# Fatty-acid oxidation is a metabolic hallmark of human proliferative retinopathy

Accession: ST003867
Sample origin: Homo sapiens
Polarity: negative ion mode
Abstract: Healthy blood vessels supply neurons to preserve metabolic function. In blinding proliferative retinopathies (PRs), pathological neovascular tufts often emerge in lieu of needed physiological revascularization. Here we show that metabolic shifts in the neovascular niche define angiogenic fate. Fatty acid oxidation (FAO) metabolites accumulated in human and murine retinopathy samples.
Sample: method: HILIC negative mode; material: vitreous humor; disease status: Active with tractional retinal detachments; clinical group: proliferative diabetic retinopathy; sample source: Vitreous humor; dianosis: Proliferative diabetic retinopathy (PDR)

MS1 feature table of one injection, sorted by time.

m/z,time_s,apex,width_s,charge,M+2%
76.970,425,1.6e6,4,-,-
173.009,425,2.0e6,49,-,-
130.051,425,6.9e5,3,1,-
173.046,425,3.2e5,9,-,-
114.020,425,2.5e5,5,-,-
159.066,425,5.3e5,7,1,-
187.098,425,5.2e5,7,1,-
445.093,425,1.9e5,6,-,-
173.082,426,3.8e5,7,-,-
101.024,426,3.0e5,11,-,-
132.996,426,2.3e5,197,-,-
99.045,426,5.0e5,5,-,-
309.102,426,4.5e5,6,1,-
101.061,426,1.6e5,7,-,-
76.970,427,1.7e6,2,-,-
145.051,427,1.4e6,3,1,-
115.004,427,1.3e6,7,-,-
201.113,427,1.9e5,7,-,-
108.996,427,1.1e6,6,-,-
127.001,427,3.5e5,47,-,-
142.999,427,1.5e5,6,-,-
147.030,427,4.8e5,2,-,-
145.051,428,1.2e6,3,-,-
172.950,428,1.9e5,6,-,-
175.035,428,1.7e5,6,-,-
147.030,428,9.1e5,1,-,-
157.051,428,8.0e5,5,1,-
117.019,428,7.2e5,3,-,-
71.014,428,3.8e5,14,-,-
191.056,428,3.1e5,11,-,-
175.037,428,1.8e5,3,-,-
85.029,428,1.7e5,6,-,-
175.050,428,1.6e5,8,-,-
129.019,429,2.9e5,2,-,-
171.066,429,1.8e5,6,-,-
175.061,429,2.4e5,4,-,-
155.947,430,5.4e5,90,-,-
411.130,430,2.5e5,6,1,-
119.017,430,4.1e5,5,-,-
87.045,430,4.1e5,7,-,-
108.996,430,1.1e6,5,-,-
175.051,431,1.7e5,7,-,-
223.046,431,1.7e5,5,-,-
147.030,431,2.0e6,5,1,-
115.004,431,1.3e6,5,-,-
129.019,431,5.6e5,4,1,-
172.950,431,2.1e5,5,-,-
115.004,432,1.3e6,2,-,-
71.014,432,3.9e5,6,-,-
212.083,432,2.8e5,13,-,-
99.008,433,7.6e5,2,-,-
108.996,433,9.2e5,2,-,-
133.014,433,4.7e5,2,-,-
182.997,433,2.1e5,4,-,-
119.017,433,4.3e5,27,-,-
99.009,435,1.2e6,4,1,-
108.996,435,9.0e5,2,-,-
172.951,435,1.9e5,4,-,-
135.030,436,4.9e5,5,-,-
99.045,436,3.6e5,2,-,-
205.035,437,5.2e5,6,1,-
163.025,437,2.8e5,9,-,-
307.072,438,7.6e5,9,-,-
112.040,438,4.3e5,2,-,-
108.996,438,1.0e6,2,-,-
323.081,438,2.2e5,6,-,-
116.007,438,2.1e5,6,-,-
172.950,438,1.8e5,3,-,-
134.018,438,1.0e6,3,-,-
135.030,438,6.7e5,7,-,-
113.024,439,2.2e5,16,-,-
112.040,440,9.6e5,2,1,-
71.014,440,5.0e5,5,-,-
172.950,440,1.9e5,6,-,-
175.035,440,1.6e5,3,-,-
108.996,440,9.1e5,2,-,-
105.019,440,7.4e5,3,-,-
307.573,440,2.1e5,8,-,-
133.017,440,3.7e5,2,-,-
71.014,441,3.5e5,6,-,-
191.108,441,2.7e5,5,-,-
190.018,441,2.7e5,5,-,-
108.996,441,8.8e5,1,-,-
143.035,442,1.0e6,5,1,-
105.019,442,8.1e5,3,-,-
209.030,442,5.8e5,6,-,-
115.040,442,2.4e5,11,-,-
212.066,443,3.0e5,37,-,-
172.951,443,2.0e5,7,-,-
175.036,443,1.6e5,4,-,-
99.009,443,5.7e5,6,-,-
149.009,443,5.0e5,3,-,-
142.021,444,4.9e5,1,-,-
89.024,445,1.9e6,6,-,-
357.062,445,3.2e5,6,1,-
108.996,445,1.1e6,2,-,-
87.045,446,5.5e5,2,-,-
173.082,446,1.8e5,7,-,-
108.996,446,1.0e6,2,-,-
76.970,446,1.8e6,18,-,-
